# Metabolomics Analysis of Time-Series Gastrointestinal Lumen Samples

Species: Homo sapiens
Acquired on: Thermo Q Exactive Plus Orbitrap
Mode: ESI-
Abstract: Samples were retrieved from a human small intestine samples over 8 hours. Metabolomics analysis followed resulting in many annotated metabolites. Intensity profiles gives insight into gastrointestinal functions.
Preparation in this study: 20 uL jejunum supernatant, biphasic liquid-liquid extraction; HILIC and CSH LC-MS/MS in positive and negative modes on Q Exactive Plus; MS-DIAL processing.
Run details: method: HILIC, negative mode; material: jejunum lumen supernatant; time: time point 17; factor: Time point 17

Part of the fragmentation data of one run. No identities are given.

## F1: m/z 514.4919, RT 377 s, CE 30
(197.2426, 100.0%)

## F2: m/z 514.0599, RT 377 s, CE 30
(57.1418, 100.0%) / (57.1454, 34.9%) / (128.5667, 29.1%)

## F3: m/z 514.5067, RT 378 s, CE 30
(514.0458, 0.5%) / (514.2822, 100.0%) / (514.4265, 0.7%) / (514.4645, 1.0%)

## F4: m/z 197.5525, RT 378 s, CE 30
(57.9595, 100.0%) / (58.8360, 88.2%) / (59.3472, 88.3%) / (67.1414, 87.0%) / (151.5411, 89.0%)

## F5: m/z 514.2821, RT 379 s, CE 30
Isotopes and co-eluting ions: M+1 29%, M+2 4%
(197.2327, 1.2%) / (514.2823, 100.0%)

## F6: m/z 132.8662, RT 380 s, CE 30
(54.5337, 1.0%) / (55.5958, 1.1%) / (103.9103, 1.1%) / (132.8662, 100.0%)

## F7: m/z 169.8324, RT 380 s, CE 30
(60.4283, 3.2%) / (61.4529, 3.0%) / (62.3198, 3.2%) / (72.1468, 3.3%) / (80.3021, 2.8%) / (81.6086, 3.2%) / (132.8665, 26.8%) / (134.8639, 100.0%) / (169.8323, 22.8%)

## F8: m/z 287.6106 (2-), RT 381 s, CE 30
(90.5870, 2.4%) / (90.8261, 2.6%) / (96.9584, 33.2%) / (122.1880, 2.6%) / (137.9965, 2.8%) / (287.6105, 100.0%) / (305.7111, 2.8%) / (478.2615, 19.0%) / (485.8482, 3.2%) / (571.9883, 3.1%)

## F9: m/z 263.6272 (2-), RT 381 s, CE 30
(60.3636, 1.5%) / (74.0231, 65.1%) / (93.5625, 1.4%) / (96.9585, 17.4%) / (120.5531, 1.3%) / (125.3520, 1.4%) / (137.7268, 1.8%) / (161.6943, 1.4%) / (176.0854, 1.4%) / (263.6272, 100.0%) / (453.2307, 32.4%) / (454.2357, 2.7%)

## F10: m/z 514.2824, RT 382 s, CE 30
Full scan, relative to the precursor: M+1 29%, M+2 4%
(197.2360, 0.5%) / (514.2822, 100.0%)

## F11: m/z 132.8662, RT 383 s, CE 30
(65.2783, 1.1%) / (69.5687, 1.1%) / (77.3375, 1.0%) / (80.9763, 1.0%) / (87.7554, 1.3%) / (96.7011, 1.1%) / (132.8661, 100.0%)

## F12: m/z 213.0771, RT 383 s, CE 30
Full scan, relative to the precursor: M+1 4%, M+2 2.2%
(63.9608, 6.4%) / (64.9687, 12.9%) / (93.0522, 1.8%) / (137.0453, 1.2%) / (140.9995, 1.3%) / (142.0037, 1.3%) / (147.0995, 4.9%) / (149.1148, 11.3%) / (197.9903, 1.6%) / (213.0769, 100.0%)
